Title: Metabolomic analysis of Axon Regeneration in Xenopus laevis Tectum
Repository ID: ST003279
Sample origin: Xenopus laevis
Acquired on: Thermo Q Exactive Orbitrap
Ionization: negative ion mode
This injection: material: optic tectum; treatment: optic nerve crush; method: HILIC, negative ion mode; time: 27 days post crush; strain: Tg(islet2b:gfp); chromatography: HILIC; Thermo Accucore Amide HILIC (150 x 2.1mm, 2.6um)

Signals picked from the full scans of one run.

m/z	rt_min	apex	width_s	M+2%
116.9275	12.35	2.8e3	8	-
182.9882	12.35	2.3e3	6	-
421.2274	12.35	2.1e3	7	-
242.9436	12.35	2.0e3	13	-
136.8622	12.37	2.8e4	4	-
170.8703	12.37	2.2e4	4	-
166.8325	12.37	2.1e4	4	-
204.9438	12.37	2.0e4	10	-
180.8991	12.37	1.3e4	5	-
174.9555	12.37	1.3e4	4	-
136.8611	12.37	1.0e4	4	-
219.8552	12.37	9.6e3	8	-
93.0067	12.37	7.0e3	4	-
155.8734	12.37	6.8e3	9	-
248.9607	12.37	5.9e3	4	-
209.8335	12.37	4.1e3	9	-
113.9879	12.37	3.5e3	9	-
228.9941	12.37	3.2e3	8	-
298.0968	12.37	3.1e3	7	-
134.8651	12.38	4.1e4	6	-
201.8017	12.38	3.2e4	5	-
257.8195	12.38	1.9e4	5	-
255.8224	12.38	1.6e4	5	-
221.8523	12.38	1.0e4	8	-
381.1606	12.38	8.6e3	6	25
214.1348	12.38	6.6e3	8	-
200.1190	12.38	6.5e3	5	-
186.1032	12.38	6.3e3	8	-
259.8166	12.38	5.4e3	10	-
105.9593	12.38	3.6e3	6	-
188.8971	12.38	3.6e3	6	-
119.9460	12.38	3.4e3	7	-
157.8718	12.38	3.4e3	6	-
203.7988	12.38	2.9e3	14	-
162.9022	12.38	2.7e3	8	-
167.9310	12.38	2.6e3	6	-
222.0803	12.38	2.5e3	6	-
287.0847	12.38	2.3e3	8	-
157.8704	12.38	2.3e3	6	-
160.8427	12.43	3.5e4	4	-
82.9707	12.43	2.9e4	4	-
92.0059	12.43	2.7e4	4	-
180.9725	12.43	2.0e4	4	-
102.9557	12.43	1.9e4	4	-
172.8673	12.43	1.8e4	4	-
128.9587	12.43	1.8e4	4	-
119.0340	12.43	1.5e4	4	-
93.0068	12.43	1.3e4	4	-
205.8394	12.43	1.2e4	9	-
127.0003	12.43	1.2e4	4	-
184.8861	12.43	1.0e4	5	-
189.9312	12.43	9.8e3	10	-
107.9928	12.43	9.6e3	4	-
188.9713	12.43	7.4e3	4	-
92.9269	12.43	7.0e3	5	-
219.0968	12.43	6.4e3	6	-
258.9162	12.43	6.2e3	6	-
194.9883	12.43	5.4e3	4	-
169.8733	12.43	4.7e3	9	-
94.9239	12.43	4.6e3	7	-
182.8962	12.43	4.4e3	10	-
206.9443	12.43	4.3e3	14	-
170.9436	12.43	4.3e3	8	-
236.0961	12.43	3.4e3	6	-
137.0083	12.43	2.8e3	9	-
344.9795	12.43	2.4e3	10	-
88.0028	12.43	2.2e3	6	-
82.9529	12.50	2.6e4	5	-
134.8651	12.54	3.7e4	4	-
189.8577	12.54	3.1e4	4	-
235.0837	12.54	3.1e4	4	-
218.0933	12.54	2.7e4	3	-
136.8622	12.54	2.4e4	4	-
166.8325	12.54	2.0e4	5	-
84.9500	12.54	2.0e4	4	-
170.8702	12.54	1.7e4	4	-
207.8365	12.54	1.4e4	4	-
257.8195	12.54	1.3e4	4	-
255.8224	12.54	1.2e4	4	-
92.0058	12.54	1.2e4	4	-
128.9586	12.54	1.1e4	4	-
180.8991	12.54	1.1e4	4	-
172.8673	12.54	1.1e4	4	-
221.8523	12.54	9.9e3	4	-
136.8610	12.54	9.6e3	5	-
219.8552	12.54	9.3e3	4	-
174.9555	12.54	7.3e3	5	-
127.0003	12.54	6.4e3	4	-
102.9557	12.54	6.2e3	6	-
188.9713	12.54	5.0e3	7	-
196.8110	12.54	4.8e3	16	-
135.9701	12.54	4.6e3	6	-
186.1032	12.54	4.6e3	5	-
92.9269	12.54	4.2e3	6	-
119.0340	12.54	4.1e3	4	-
259.8166	12.54	4.1e3	7	-
93.0068	12.54	3.8e3	4	-
138.8593	12.54	3.5e3	5	-
140.9119	12.54	2.8e3	6	-
381.1605	12.56	4.1e3	12	-
87.7155	12.56	2.6e3	5	-
789.4298	12.56	2.3e3	8	-
84.9499	12.66	1.9e4	6	-
188.8971	12.66	5.8e3	7	-
190.8941	12.66	3.8e3	6	-
166.9148	12.66	3.4e3	8	-
82.9529	12.71	4.4e4	3	-
105.0182	12.71	2.0e4	3	-
84.9499	12.71	1.4e4	6	-
134.8651	12.71	1.2e4	7	-
82.9707	12.71	1.2e4	7	-
189.8575	12.71	7.7e3	7	-
107.9927	12.71	3.2e3	8	-
193.8151	12.73	8.7e3	4	-
134.8639	12.77	1.8e4	6	-
102.9556	12.78	5.5e3	3	-
82.9707	12.80	2.4e4	5	-
92.9268	12.80	9.4e3	6	-
94.9239	12.80	6.7e3	7	-
94.9893	12.80	5.2e3	8	-
187.8605	12.82	4.6e4	6	-
221.8523	12.82	4.5e4	4	-
189.8576	12.82	3.0e4	4	-
190.9280	12.82	1.5e4	4	-
155.8734	12.82	7.8e3	7	-
219.0967	12.82	6.8e3	7	-
236.0871	12.82	4.7e3	8	-
128.8771	12.82	3.1e3	8	-
183.8890	12.82	2.9e3	9	-
159.8594	12.82	2.6e3	6	-
382.1641	12.82	2.6e3	6	-
231.0710	12.82	2.3e3	6	-
117.9999	12.82	2.2e3	7	-
178.9424	12.82	2.1e3	6	-
154.8977	12.82	2.1e3	15	-
238.8584	12.82	1.8e3	7	-
130.9557	12.82	1.8e3	9	-
189.9311	12.84	7.6e3	7	-
256.8222	12.84	5.6e3	6	-
159.8780	12.84	2.9e3	6	-
137.0082	12.84	2.7e3	10	-
218.8171	12.84	1.9e3	8	-
161.8417	12.87	3.9e4	7	-
180.9725	12.87	3.8e4	8	-
259.8165	12.87	3.4e4	4	-
166.8325	12.87	3.2e4	7	-
127.0003	12.87	2.6e4	6	-
159.8444	12.87	2.2e4	6	-
441.6818	12.87	2.2e4	6	-
439.6848	12.87	2.2e4	6	-
128.9586	12.87	2.2e4	9	-
170.8702	12.87	2.2e4	8	-
248.9607	12.87	2.0e4	7	-
223.8493	12.87	1.8e4	6	-
190.9280	12.87	1.7e4	4	-
209.8335	12.87	1.6e4	7	-
136.8610	12.87	1.6e4	7	-
119.0340	12.87	1.5e4	8	-
381.1606	12.87	1.5e4	7	-
204.9438	12.87	1.5e4	7	-
180.8991	12.87	1.5e4	7	-
172.8673	12.87	1.4e4	8	-
443.6788	12.87	1.3e4	6	-
200.1190	12.87	1.2e4	7	-
186.1032	12.87	1.2e4	7	-
123.9011	12.87	1.1e4	7	-
437.6880	12.87	1.0e4	6	-
140.9119	12.87	1.0e4	5	-
214.1348	12.87	1.0e4	7	-
177.8442	12.87	9.7e3	6	-
148.0066	12.87	9.6e3	7	-
179.8414	12.87	9.6e3	7	-
135.9701	12.87	9.5e3	7	-
184.8860	12.87	9.0e3	7	-
174.9555	12.87	8.7e3	8	-
142.9089	12.87	8.1e3	4	-
469.7130	12.87	8.0e3	6	-
203.9469	12.87	8.0e3	6	-
138.8593	12.87	7.9e3	7	-
262.9764	12.87	7.9e3	7	-
316.9483	12.87	7.9e3	5	-
194.9883	12.87	7.7e3	7	-
188.8970	12.87	7.5e3	6	-
169.8733	12.87	7.2e3	6	-
330.9640	12.87	7.2e3	9	-
126.8800	12.87	7.2e3	6	-
119.9460	12.87	7.1e3	4	-
164.9266	12.87	7.1e3	6	-
253.8270	12.87	7.1e3	4	-
170.9436	12.87	6.8e3	7	-
179.9022	12.87	6.8e3	7	-
173.0844	12.87	6.8e3	6	-
194.9149	12.87	6.1e3	8	-
186.8831	12.87	6.0e3	7	-
182.0220	12.87	6.0e3	8	-
258.8193	12.87	5.7e3	5	-
188.9713	12.87	5.7e3	7	-
196.9466	12.87	5.7e3	7	-
228.9940	12.87	5.7e3	9	-
250.1119	12.87	5.4e3	6	-
